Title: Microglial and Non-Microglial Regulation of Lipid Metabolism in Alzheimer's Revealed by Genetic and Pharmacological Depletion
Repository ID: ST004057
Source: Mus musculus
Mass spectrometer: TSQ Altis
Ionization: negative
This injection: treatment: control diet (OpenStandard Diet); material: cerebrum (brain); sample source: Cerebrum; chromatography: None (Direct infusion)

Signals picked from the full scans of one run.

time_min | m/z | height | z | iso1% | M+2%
0.64 | 686.5 | 8.5e4 | 1 | 30 | 11
0.64 | 766.6 | 5.4e4 | 1 | 21 | -
0.64 | 774.7 | 4.4e4 | - | - | -
0.64 | 746.6 | 3.9e4 | 1 | 55 | -
0.64 | 684.6 | 3.0e4 | 1 | 61 | -
0.64 | 726.6 | 2.5e4 | - | - | -
0.64 | 749.5 | 2.4e4 | - | - | -
0.64 | 860.7 | 2.2e4 | - | - | -
0.64 | 767.5 | 2.0e4 | - | - | -
0.64 | 849.6 | 1.9e4 | - | - | -
0.64 | 742.5 | 1.9e4 | - | - | -
0.64 | 833.7 | 1.8e4 | - | - | -
0.64 | 762.5 | 1.7e4 | - | - | -
0.64 | 744.6 | 1.7e4 | - | - | -
0.64 | 848.8 | 1.6e4 | - | - | -
0.64 | 709.9 | 1.3e4 | - | - | -
0.64 | 733.6 | 1.3e4 | 1 | 65 | -
0.64 | 786.8 | 1.2e4 | - | - | -
0.64 | 910.3 | 1.2e4 | - | - | -
0.64 | 821.6 | 1.2e4 | - | - | -
0.64 | 811.5 | 1.1e4 | - | - | -
0.64 | 658.6 | 1.1e4 | - | - | -
0.64 | 813.6 | 1.1e4 | - | - | -
0.64 | 896.7 | 9.7e3 | - | - | -
0.64 | 831.7 | 9.5e3 | - | - | -
0.64 | 725.7 | 9.3e3 | - | - | -
0.64 | 703.3 | 7.9e3 | - | - | -
0.64 | 639.6 | 7.7e3 | - | - | -
0.64 | 603.4 | 7.6e3 | - | - | -
0.64 | 869.8 | 7.5e3 | - | - | -
0.64 | 680.6 | 7.0e3 | - | - | -
0.64 | 875.7 | 6.9e3 | - | - | -
0.64 | 919.8 | 6.7e3 | - | - | -
0.64 | 830.0 | 6.7e3 | - | - | -
0.64 | 626.4 | 6.5e3 | - | - | -
0.64 | 893.4 | 6.2e3 | - | - | -
0.64 | 697.2 | 5.3e3 | - | - | -
0.64 | 926.9 | 5.2e3 | - | - | -
0.64 | 690.0 | 5.0e3 | - | - | -
0.64 | 644.7 | 4.9e3 | - | - | -
0.64 | 683.6 | 4.0e3 | - | - | -
0.64 | 974.2 | 3.5e3 | - | - | -
0.64 | 975.9 | 3.1e3 | - | - | -
0.66 | 768.5 | 1.9e4 | - | - | -
0.66 | 724.2 | 1.9e4 | - | - | -
0.66 | 769.5 | 1.8e4 | - | - | -
0.66 | 665.4 | 1.7e4 | 1 | 60 | -
0.66 | 777.4 | 1.6e4 | - | - | -
0.66 | 736.5 | 1.6e4 | - | - | -
0.66 | 720.6 | 1.4e4 | - | - | -
0.66 | 754.5 | 1.4e4 | - | - | -
0.66 | 722.5 | 1.3e4 | - | - | -
0.66 | 656.3 | 1.3e4 | - | - | -
0.66 | 752.6 | 1.3e4 | 1 | 75 | -
0.66 | 738.5 | 1.3e4 | - | - | -
0.66 | 723.3 | 1.2e4 | - | - | -
0.66 | 654.4 | 1.2e4 | - | - | -
0.66 | 784.5 | 1.2e4 | - | - | -
0.66 | 655.5 | 1.1e4 | - | - | -
0.66 | 657.4 | 1.1e4 | - | - | -
0.66 | 660.4 | 1.1e4 | - | - | -
0.66 | 673.5 | 1.1e4 | - | - | -
0.66 | 602.6 | 9.9e3 | - | - | -
0.66 | 878.6 | 9.8e3 | - | - | -
0.66 | 676.4 | 9.5e3 | 1 | 57 | -
0.66 | 650.6 | 9.2e3 | - | - | -
0.66 | 670.5 | 8.9e3 | - | - | -
0.66 | 899.5 | 7.9e3 | - | - | -
0.66 | 894.8 | 7.2e3 | - | - | -
0.66 | 874.8 | 7.0e3 | - | - | -
0.66 | 675.1 | 6.8e3 | - | - | -
0.66 | 927.7 | 6.6e3 | - | - | -
0.66 | 783.8 | 6.2e3 | - | - | -
0.66 | 891.4 | 6.1e3 | - | - | -
0.66 | 940.6 | 6.0e3 | - | - | -
0.66 | 611.3 | 5.7e3 | - | - | -
0.66 | 632.1 | 5.5e3 | - | - | -
0.66 | 605.6 | 5.1e3 | - | - | -
0.66 | 898.6 | 4.8e3 | - | - | -
0.66 | 921.2 | 4.7e3 | - | - | -
0.67 | 794.6 | 4.9e4 | 1 | 79 | -
0.67 | 796.6 | 4.1e4 | - | - | -
0.67 | 798.8 | 2.7e4 | 1 | 54 | -
0.67 | 800.7 | 2.0e4 | - | - | -
0.67 | 779.6 | 1.8e4 | 1 | 63 | -
0.67 | 827.7 | 1.7e4 | - | - | -
0.67 | 787.7 | 1.6e4 | - | - | -
0.67 | 825.7 | 1.4e4 | - | - | -
0.67 | 896.0 | 1.2e4 | - | - | -
0.67 | 864.7 | 1.1e4 | - | - | -
0.67 | 846.6 | 1.1e4 | - | - | -
0.67 | 942.8 | 9.1e3 | - | - | -
0.67 | 842.5 | 9.1e3 | - | - | -
0.67 | 782.5 | 9.0e3 | - | - | -
0.67 | 965.5 | 8.8e3 | 1 | 76 | -
0.67 | 831.0 | 8.1e3 | - | - | -
0.67 | 941.7 | 7.9e3 | - | - | -
0.67 | 934.8 | 7.2e3 | - | - | -
0.67 | 984.2 | 7.0e3 | - | - | -
0.67 | 803.0 | 5.8e3 | - | - | -
0.67 | 904.7 | 5.2e3 | - | - | -
0.67 | 960.8 | 4.7e3 | - | - | -
0.68 | 812.8 | 2.0e4 | - | - | -
0.68 | 727.6 | 1.4e4 | - | - | -
0.68 | 881.6 | 1.2e4 | 1 | 84 | -
0.68 | 855.5 | 1.1e4 | - | - | -
0.68 | 803.9 | 1.0e4 | - | - | -
0.68 | 810.9 | 9.5e3 | - | - | -
0.68 | 868.5 | 8.3e3 | - | - | -
0.68 | 854.5 | 8.0e3 | - | - | -
0.68 | 695.3 | 7.3e3 | - | - | -
0.68 | 945.5 | 7.3e3 | 1 | 71 | -
0.68 | 653.5 | 6.9e3 | - | - | -
0.68 | 974.8 | 6.4e3 | - | - | -
0.68 | 951.6 | 6.4e3 | - | - | -
0.68 | 879.1 | 5.4e3 | - | - | -
0.68 | 948.8 | 4.8e3 | - | - | -
0.68 | 917.6 | 4.5e3 | - | - | -
0.68 | 819.0 | 3.9e3 | - | - | -
0.70 | 751.9 | 1.0e4 | - | - | -
0.70 | 675.6 | 9.0e3 | - | - | -
0.70 | 716.6 | 6.9e3 | - | - | -
0.70 | 912.8 | 5.5e3 | - | - | -
0.70 | 916.2 | 4.6e3 | - | - | -
0.70 | 928.5 | 3.5e3 | - | - | -
0.71 | 837.1 | 1.1e4 | - | - | -
0.71 | 918.8 | 7.2e3 | - | - | -
0.71 | 681.5 | 6.7e3 | - | - | -
0.72 | 929.5 | 7.9e3 | - | - | -
0.72 | 646.5 | 6.7e3 | - | - | -
0.72 | 742.9 | 4.1e3 | - | - | -
0.72 | 992.3 | 2.8e3 | - | - | -
0.75 | 733.1 | 6.3e3 | - | - | -
